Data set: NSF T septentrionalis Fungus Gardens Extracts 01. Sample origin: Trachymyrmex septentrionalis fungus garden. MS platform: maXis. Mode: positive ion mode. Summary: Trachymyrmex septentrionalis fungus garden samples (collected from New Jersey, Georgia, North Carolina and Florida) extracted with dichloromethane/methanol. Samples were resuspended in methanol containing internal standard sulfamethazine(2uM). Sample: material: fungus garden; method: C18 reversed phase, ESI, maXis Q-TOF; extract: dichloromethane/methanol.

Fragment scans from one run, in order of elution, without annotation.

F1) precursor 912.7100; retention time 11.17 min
182.0043 4
183.1216 5
189.1621 16
209.0967 7
269.1839 5
290.2554 12
307.2618 100
308.2653 30
337.1016 4
367.1371 3
385.2162 5
393.2912 4
395.2309 4
483.3730 3
491.4491 4
511.3381 3
575.4844 4
644.3014 4
652.9022 4
726.4724 3
726.5740 4
728.5900 5
755.5239 5
801.4531 3
823.5563 3
832.5934 4
852.7279 5
853.7175 33
854.5181 8
854.7254 22
855.7336 11
864.6791 4
878.9484 4
906.7949 5
909.6268 7
912.7088 5

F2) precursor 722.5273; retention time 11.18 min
327.0771 14
453.2170 36
454.2223 6
579.3588 62
580.3623 31
581.3525 5
583.3413 3
593.3625 4
703.4907 3
705.4971 100
706.5021 38
707.5109 11
719.5317 4

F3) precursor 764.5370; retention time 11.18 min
205.0382 7
225.0504 6
238.0767 6
243.0532 6
247.1704 7
281.0486 6
283.0556 6
292.2605 8
299.0682 13
301.0574 10
301.2515 6
327.0613 6
342.0259 8
355.0667 7
359.0246 7
377.1790 6
384.1597 6
421.2159 6
453.2152 24
511.3434 6
531.2828 6
579.3574 37
580.3588 36
580.4761 6
626.5327 7
693.4484 7
703.5000 7
705.3987 49
705.4975 100
706.4050 23
706.5013 56
707.4212 9
707.5106 9
711.1539 7
727.4805 6
748.4199 7

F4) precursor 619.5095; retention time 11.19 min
167.9977 9
253.0777 11
270.9795 10
285.0095 6
313.2077 7
344.9727 10
353.3595 12
355.0616 5
368.3778 9
393.2155 5
449.2844 13
454.2320 7
481.3159 6
505.3269 8
508.3734 8
515.3506 11
523.4791 8
557.4635 10
559.4906 11
559.5406 6
573.3604 10
616.1929 9
616.4570 13
616.5840 7
617.1708 10
617.4709 100
617.5703 12
617.6854 7

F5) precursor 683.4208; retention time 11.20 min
172.0941 14
219.2084 11
327.0864 35
328.0813 17
333.2859 21
334.2686 19
335.3041 14
351.3041 57
352.2878 39
353.0925 65
353.2856 17
354.0944 22
369.3144 53
371.3179 17
431.1440 19
439.2036 19
453.2201 100
479.2373 54
480.2464 34
481.2377 16
495.2685 14
514.3337 13
545.4349 13
552.3237 12
557.2748 41
558.2824 17
563.4792 15
564.4619 13
579.3639 66
580.3610 28
581.3578 20
605.3758 91
606.3854 42
607.3801 24
681.5621 28
683.4282 57

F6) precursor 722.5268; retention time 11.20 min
327.0844 6
428.4265 4
453.2180 19
454.2231 9
503.3434 3
561.5549 4
563.4972 4
579.0729 4
579.3625 60
580.3612 25
581.3624 8
614.4122 3
651.4386 5
705.5013 100
706.5012 53
707.5065 11
708.5089 3
719.4194 3
720.9122 3

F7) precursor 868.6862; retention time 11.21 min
190.1677 4
290.2663 4
307.2619 100
308.2671 34
408.1482 3
524.3472 4
690.2919 3

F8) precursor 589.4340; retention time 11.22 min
190.1641 20
253.0572 14
283.2540 14
309.1195 45
310.1297 12
310.3048 11
395.1878 14
409.2005 17
442.2948 7
449.2760 100
451.2977 16
529.4130 14
546.4618 6
573.9774 10
587.4459 11
587.5455 28
589.4395 63

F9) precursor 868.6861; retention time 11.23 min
207.1390 5
220.1864 4
231.1023 5
243.2053 3
244.2115 5
279.0701 5
293.0654 7
295.0844 4
304.2606 4
305.2638 5
306.8920 4
307.2614 100
308.2747 9
331.1888 5
333.2773 5
359.2001 3
369.1582 4
394.2213 6
454.2582 3
563.2220 4
575.4040 3
623.4472 3
689.3061 4
700.5530 5
701.4704 4
708.5157 4
727.4813 4
729.4911 3
743.4198 4
806.6115 3
854.5606 4
864.5967 11
865.1074 3
865.6130 3
866.6769 3
866.9993 3

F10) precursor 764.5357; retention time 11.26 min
175.0122 4
283.1684 4
311.2747 5
327.0948 5
369.7766 5
383.2350 4
453.2221 19
454.2187 5
454.3801 4
465.3609 6
543.3712 6
553.4144 4
563.4714 5
565.3515 5
579.3569 46
580.3685 21
581.3601 7
587.3258 3
680.4760 6
687.3904 4
691.4241 5
695.5453 4
705.3956 10
705.5023 100
706.4175 6
706.5016 60
707.4159 5
707.5049 9
708.5021 7
718.5272 5
720.5002 4
727.4774 8
728.4760 6
745.4869 5
749.5619 6
762.5287 4

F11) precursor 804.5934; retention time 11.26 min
198.1538 6
208.0928 5
215.1707 9
220.1296 7
231.1575 6
285.2573 9
309.1255 7
320.1841 7
322.2088 6
385.3232 6
417.2874 5
433.2861 5
471.2765 8
518.0909 8
522.1788 8
538.3368 6
565.3743 5
579.3636 6
580.3526 6
605.4395 5
606.4557 5
629.5202 5
631.4777 5
676.4186 5
677.4526 6
683.4106 5
687.4126 5
691.4377 7
692.4583 12
734.5545 6
738.5335 6
749.0135 7
759.3979 5
772.3793 6
802.5743 7
804.5991 100

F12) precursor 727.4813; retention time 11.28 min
225.1258 1
235.0988 1
327.0769 1
338.2177 1
362.3649 1
429.2733 1
453.2174 1
454.2194 1
505.3715 1
579.3751 1
580.3613 2
580.4090 1
581.3662 2
685.4254 2
695.4597 1
706.5037 4
707.5092 4
707.6984 1
725.6749 1
727.4820 100

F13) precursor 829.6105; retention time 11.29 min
197.1364 8
225.0420 5
285.0116 7
295.1375 8
305.2089 7
307.2633 15
308.2691 5
321.2787 12
331.1019 9
333.2015 6
334.1641 5
341.0218 5
355.0921 5
365.1842 8
365.2936 6
405.3537 9
428.3535 5
454.2218 6
494.4362 6
520.2849 7
529.2228 5
552.5057 7
579.3628 14
580.3644 9
611.5947 6
676.4929 5
697.4250 7
701.1361 8
705.5094 30
706.4817 6
708.1888 6
721.4608 9
771.5684 8
773.6020 7
825.5856 5
829.6176 100

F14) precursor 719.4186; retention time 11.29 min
261.2249 4
309.2006 4
327.0781 10
453.2196 28
495.2754 6
551.3281 4
578.3436 4
579.3594 78
580.3625 11
705.4962 100
706.5068 37
715.6875 3
717.4939 5
719.4271 35

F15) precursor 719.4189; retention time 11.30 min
223.1418 3
319.1835 3
327.0796 6
328.0774 6
439.1953 4
445.3201 5
453.2172 18
454.2149 5
495.2645 19
496.2620 13
503.3223 6
551.3297 34
552.3271 7
572.3106 4
579.3577 63
580.3584 12
593.3717 4
594.3771 3
607.3868 43
607.4453 5
608.3881 10
651.4542 5
664.4442 5
699.5148 3
705.5006 100
706.4960 16
719.4202 36

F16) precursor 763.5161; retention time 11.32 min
239.0896 6
272.1330 6
275.1498 8
299.0739 10
379.7527 9
453.2198 21
454.2281 12
487.3304 6
495.2689 18
496.2595 6
531.2200 9
551.3355 13
552.3277 27
579.3644 45
580.3595 20
580.3926 11
593.3842 6
607.3870 8
608.3911 6
609.4074 9
610.2462 9
621.4335 9
664.3124 25
664.4481 8
665.3270 8
665.4891 7
666.3122 16
696.3016 8
698.2966 7
705.5005 100
706.5095 62
707.5120 23
727.4875 6
752.4180 8
759.0676 8
763.5120 9

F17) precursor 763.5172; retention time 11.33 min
300.0516 9
380.7443 13
492.3719 8
495.2676 20
551.3089 12
552.3257 24
553.3445 9
561.3446 13
565.3516 9
579.3604 28
607.3857 39
608.2614 13
608.4041 14
609.2578 21
621.4102 9
635.3546 11
649.2823 8
663.4511 19
664.3218 100
665.3199 24
665.3772 10
666.3055 12
681.2723 8
696.3044 14
698.2978 8
701.3867 8
705.2856 8
705.3333 8
705.4987 61
706.4893 33
706.5629 10
706.9173 9
707.1717 9
708.4565 12
719.4484 8
747.5287 9

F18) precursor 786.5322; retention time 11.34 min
439.1961 4
440.1981 3
495.2663 36
495.3410 4
496.2710 17
497.2744 4
510.8396 4
551.3314 62
552.3320 34
553.3325 6
607.3903 100
608.3954 23
609.3939 14
663.4547 25
664.3242 4
664.4530 29
706.5427 3
729.5099 3
767.3807 3
783.1868 3

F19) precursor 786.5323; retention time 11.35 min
308.2709 3
416.0422 3
495.2654 59
496.2730 24
551.3253 80
552.3290 32
553.3359 13
591.1195 3
607.3922 100
608.3887 26
609.3951 9
625.3875 3
663.4501 43
664.4525 15
727.4834 7
783.6508 3
783.8614 3

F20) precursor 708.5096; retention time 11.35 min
203.0098 5
300.0719 5
327.0724 9
377.2988 5
383.1391 6
410.3677 4
439.2048 19
453.2218 16
454.2196 7
455.2296 7
495.2689 73
496.2655 16
497.2760 5
536.2970 5
551.3265 100
552.3307 41
553.3380 4
569.3297 4
579.3620 30
580.3632 16
593.3642 5
607.3932 75
608.3953 47
609.3976 20
647.4210 5
663.4521 21
663.5561 4
664.4650 23
665.4531 4
687.4338 6
688.4687 4
691.4389 4
705.4823 9
705.5148 10
705.5593 4
706.5014 18

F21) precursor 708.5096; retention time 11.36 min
211.1003 3
327.0785 5
409.1754 3
439.1948 5
453.2179 18
454.2224 14
495.2664 51
496.2699 15
551.3271 100
552.3318 37
553.3378 11
554.3337 3
579.3596 35
580.3636 25
581.3629 5
607.3929 85
608.3885 39
609.4053 4
616.3563 3
648.4120 4
663.4540 31
664.4569 9
664.5662 3
664.6454 4
665.4583 5
665.4916 4
686.4220 3
687.4455 7
705.4946 29
706.5015 18

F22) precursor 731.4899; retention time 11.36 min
495.2681 10
536.3076 5
551.3423 5
607.4070 6
608.2523 3
609.3912 3
647.4175 7
648.6462 4
663.4425 9
664.3281 3
678.3181 3
685.4404 4
686.4387 44
687.4380 36
688.4444 13
717.9341 3
720.3851 9
727.4832 36
728.2698 3
728.4853 100
729.4852 24

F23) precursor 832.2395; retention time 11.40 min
221.0833 11
223.0698 6
223.0856 5
225.0440 21
239.0947 41
240.0949 8
241.0912 7
266.9995 6
281.0491 12
285.0132 8
299.0622 42
300.0634 15
301.0580 6
313.1160 3
341.0176 9
344.9727 6
355.0704 100
356.0704 29
357.0638 9
358.0714 4
359.0264 33
360.0260 5
361.0280 4
373.0797 9
400.9833 5
415.0360 25
416.0385 9
417.0308 5
418.9974 4
429.0862 13
431.0893 3
489.0493 6
503.1128 9
705.5093 6
829.6215 11
830.6216 8

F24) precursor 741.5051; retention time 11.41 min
189.1592 14
194.9996 5
232.2019 6
239.0540 6
259.2466 5
260.2438 5
313.3079 4
360.0857 4
445.3175 5
447.2965 5
450.4190 6
459.8033 4
461.2607 5
468.3845 3
545.3644 4
551.5082 5
552.5171 8
571.2341 3
573.4903 3
577.5236 4
580.3964 4
604.5360 4
607.4682 4
665.6162 4
684.4550 4
685.4374 29
686.4365 6
688.3795 3
697.7539 3
701.4842 5
706.5905 5
720.5526 5
738.5722 4
739.4547 7
739.4996 6
741.5039 100

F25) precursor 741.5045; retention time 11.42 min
191.1804 5
195.0107 5
226.1544 4
226.2012 7
299.1234 3
329.2413 3
341.2040 2
345.2840 4
419.0270 5
429.1124 3
431.1323 6
489.3332 3
551.4998 5
559.5085 2
572.6191 6
585.4655 3
594.3876 7
595.3823 6
659.3416 3
685.4326 22
686.4420 7
693.5499 3
694.0361 3
695.5692 4
704.5048 6
713.4899 3
715.4009 7
725.5221 3
737.6487 4
738.6169 2
739.4769 8
739.5592 7
739.6259 7
741.4997 100

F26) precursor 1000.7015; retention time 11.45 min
221.0835 9
298.2775 9
299.0520 14
337.1286 16
338.1170 12
341.0201 8
349.0881 10
355.0649 20
360.0354 11
362.1806 12
367.1118 19
371.0899 9
374.1179 13
377.1182 15
392.1727 9
401.2199 7
431.4814 12
434.1861 13
465.2500 9
622.4995 8
669.9531 20
669.9894 11
671.9903 8
684.0111 10
761.0007 9
828.6072 8
849.1406 8
879.6334 9
879.7175 20
880.7377 11
937.6900 10
996.7354 14
998.5388 8
998.6871 33
998.7583 18
1000.7009 100

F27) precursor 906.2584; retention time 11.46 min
221.0862 13
222.0847 6
225.0409 24
227.0415 6
239.0945 39
240.0948 12
241.0911 7
266.9966 8
281.0510 22
283.0458 8
295.1047 9
299.0605 57
300.0613 6
301.0572 7
341.0166 29
355.0683 100
356.0700 33
357.0670 20
359.0281 58
360.0265 10
361.0315 8
369.1188 6
373.0760 7
400.9878 8
415.0357 16
416.0363 7
418.9855 12
419.9967 6
429.0876 83
430.0883 24
431.0852 14
489.0544 7
490.0627 7
549.0236 6
903.6183 11
904.6432 11

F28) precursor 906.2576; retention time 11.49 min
221.0848 11
222.0868 5
225.0428 27
227.0327 4
228.0206 4
239.0946 57
240.0955 13
281.0503 15
281.2508 4
282.0500 5
285.0089 12
295.1001 10
299.0615 51
300.0658 8
301.0603 10
313.1121 6
341.0174 26
342.0078 5
355.0696 100
356.0687 20
357.0693 15
358.0643 6
359.0266 57
360.0274 25
361.0227 4
373.0824 9
415.0359 19
416.0360 13
417.0366 7
418.9945 10
429.0892 86
430.0883 27
431.0884 15
489.0543 10
503.1123 5
904.6535 5

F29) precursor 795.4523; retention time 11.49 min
237.1376 6
252.1433 8
305.2488 6
307.2685 4
311.2957 5
341.3213 6
375.0194 4
413.2831 11
453.2118 4
508.2976 5
569.1528 4
607.4085 4
622.4110 4
629.4620 4
670.4054 6
670.4828 4
690.4005 5
693.5116 8
705.4966 5
724.3608 4
725.4584 11
727.4844 23
728.4820 9
737.5305 4
739.1522 4
741.6185 4
742.5074 7
769.4754 5
772.9991 6
774.4704 4
776.4794 4
791.5844 5
793.1416 4
793.4913 10
793.5840 6
795.4473 100

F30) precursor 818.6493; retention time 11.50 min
237.1530 4
267.2340 3
279.1394 4
296.0781 3
360.3332 3
400.9897 3
496.3165 3
503.3129 5
504.3948 8
532.3914 3
548.3846 5
550.4057 5
551.3672 6
552.4024 3
579.3664 4
594.4205 5
632.9065 5
662.5316 18
663.5131 5
663.5482 5
663.6912 3
669.3969 4
672.4688 3
685.4437 5
700.6185 3
705.4510 4
705.5092 6
706.4613 6
706.5240 11
707.4715 5
707.5225 7
759.0409 3
773.4722 4
815.0626 5
816.4111 4
818.6472 100

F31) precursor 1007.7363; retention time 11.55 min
207.1780 5
299.0643 4
305.0630 4
307.0135 4
307.2655 20
308.2667 9
309.2773 30
310.2825 8
319.1272 4
337.1201 4
390.1587 9
406.1806 8
407.1914 6
422.1673 4
431.2109 5
432.1038 6
434.2254 4
462.2368 4
625.5325 6
727.2188 5
728.9462 4
783.2057 4
819.5809 5
822.5519 4
881.7432 4
882.8584 5
1002.7948 4
1003.7601 7
1004.2496 9
1004.3265 7
1004.7193 15
1004.7779 7
1005.2352 13
1005.6927 20
1005.7623 4
1007.7388 100

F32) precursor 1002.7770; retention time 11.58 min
223.0919 8
270.9060 6
280.1739 8
301.0545 5
307.2613 100
308.2615 9
309.2769 82
310.2874 6
337.1298 6
344.9708 6
352.2122 6
353.3094 5
355.0681 17
356.0669 9
357.0667 15
358.0613 7
359.0310 14
361.0387 5
385.1124 5
392.1650 7
396.3157 7
429.0908 16
431.0910 10
432.0818 6
432.7524 6
439.3494 8
477.3165 6
536.3946 5
623.4870 7
664.4586 7
855.7295 5
998.7030 7
999.6931 8
999.7374 7
1000.7032 26
1002.7682 20

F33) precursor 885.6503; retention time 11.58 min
205.1544 8
219.1870 7
260.0857 5
282.0416 5
285.2542 4
295.0989 7
299.1985 6
309.2585 5
309.2791 6
321.0995 8
360.1466 4
433.3034 7
440.3572 5
445.2546 6
490.3087 6
571.3760 6
607.2587 5
613.0639 7
651.5034 7
679.5835 6
705.4553 4
707.5440 6
709.5952 6
721.2670 4
755.7552 7
774.5120 4
806.1930 4
819.5905 6
869.5930 5
881.7473 4
882.7231 5
882.7719 6
883.5748 4
883.7928 9
883.8842 5
885.6559 100

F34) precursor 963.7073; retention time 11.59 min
259.2052 4
262.1801 7
274.0971 4
307.2643 15
307.3275 5
308.2650 14
309.2733 29
310.2788 14
351.2987 5
382.1980 4
429.0847 4
445.2351 5
447.2998 4
456.2896 7
463.2800 4
482.2911 3
529.4028 6
538.2974 4
585.4811 4
654.4557 5
718.4597 4
719.4589 7
720.4439 3
727.4526 4
773.5607 3
812.5536 6
819.6010 3
879.7241 5
880.7311 4
899.6984 4
905.7504 30
906.7466 8
908.9125 3
960.6635 6
961.6452 5
963.7056 100

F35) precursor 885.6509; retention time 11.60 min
182.1898 4
185.1316 5
235.0923 3
281.2452 7
283.2613 17
284.2714 3
307.1175 4
308.2602 3
309.2776 6
383.1809 3
482.2169 4
505.4052 3
547.3804 3
561.3691 5
592.2653 3
623.3810 3
652.4814 3
663.0170 4
719.6052 3
734.6474 3
759.4294 3
760.5739 5
762.0012 3
764.5756 4
783.4402 4
819.5969 8
820.5820 3
824.6364 3
828.6874 3
828.7668 4
829.7126 4
868.8752 4
873.5669 3
882.7107 4
883.8546 4
885.6539 100

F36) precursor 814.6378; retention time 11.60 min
189.1601 19
239.0946 25
240.0976 26
249.0717 20
250.0850 29
267.0844 100
277.0656 41
293.0567 23
295.1013 21
311.0714 22
313.0918 75
323.1435 31
324.1504 53
331.1116 31
339.1340 21
341.1753 25
351.1566 21
352.1504 20
357.0032 32
357.2408 23
369.1598 22
385.2603 27
392.2833 21
406.4324 22
534.9630 22
594.3867 36
660.5154 20
662.5376 34
667.5936 26
690.4829 19
705.4396 45
706.5211 28
706.5507 41
810.4658 21
811.4926 24
812.6477 25

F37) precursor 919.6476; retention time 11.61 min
216.1748 5
221.1141 3
268.1349 3
275.0914 4
309.0909 3
309.2905 5
311.1124 11
311.2852 3
312.2994 4
351.1047 6
403.2062 3
424.2411 5
504.2538 7
505.2537 4
508.2584 3
513.5893 3
554.4125 3
580.1165 4
597.5175 3
616.3694 3
619.2316 5
747.5282 3
748.5331 5
795.4479 4
803.5148 3
807.5304 4
853.7534 7
854.7390 4
858.6172 5
859.6376 5
860.6253 4
915.5334 4
915.6737 13
916.6866 9
917.6277 16
919.6469 100

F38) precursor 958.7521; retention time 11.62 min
307.2628 79
308.2672 14
309.2785 100
310.2832 24
353.3034 3
958.7579 8

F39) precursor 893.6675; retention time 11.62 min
191.1046 5
191.1292 6
232.1384 6
261.1409 5
269.2259 8
283.2637 23
284.2625 13
284.9221 7
302.1424 6
307.2712 17
320.1797 5
327.2090 8
351.1509 5
351.3100 6
367.1435 7
387.1926 6
401.9796 4
422.2328 5
429.3130 5
489.3089 5
586.4210 4
593.4334 7
604.4391 4
619.7016 10
684.4662 4
693.3770 4
705.5225 5
722.0378 7
746.4208 5
771.6003 4
778.5235 5
815.0184 5
859.5903 4
889.7017 5
890.6591 13
893.6732 100

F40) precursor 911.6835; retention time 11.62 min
221.0824 11
223.0813 11
225.0596 9
239.0892 8
240.1011 9
241.0904 9
275.0851 8
282.0514 10
283.0355 8
286.0076 9
291.0853 8
299.0558 25
303.0317 8
309.2816 10
311.1136 16
321.1574 10
341.0153 17
342.0223 10
343.0221 14
348.1425 11
355.0667 31
356.0659 42
357.0637 17
359.0229 16
360.0638 8
361.0278 16
366.1514 12
390.1516 9
391.2879 18
392.2938 8
429.0893 23
430.0833 10
853.7269 100
854.7129 27
855.7462 14
909.6292 12
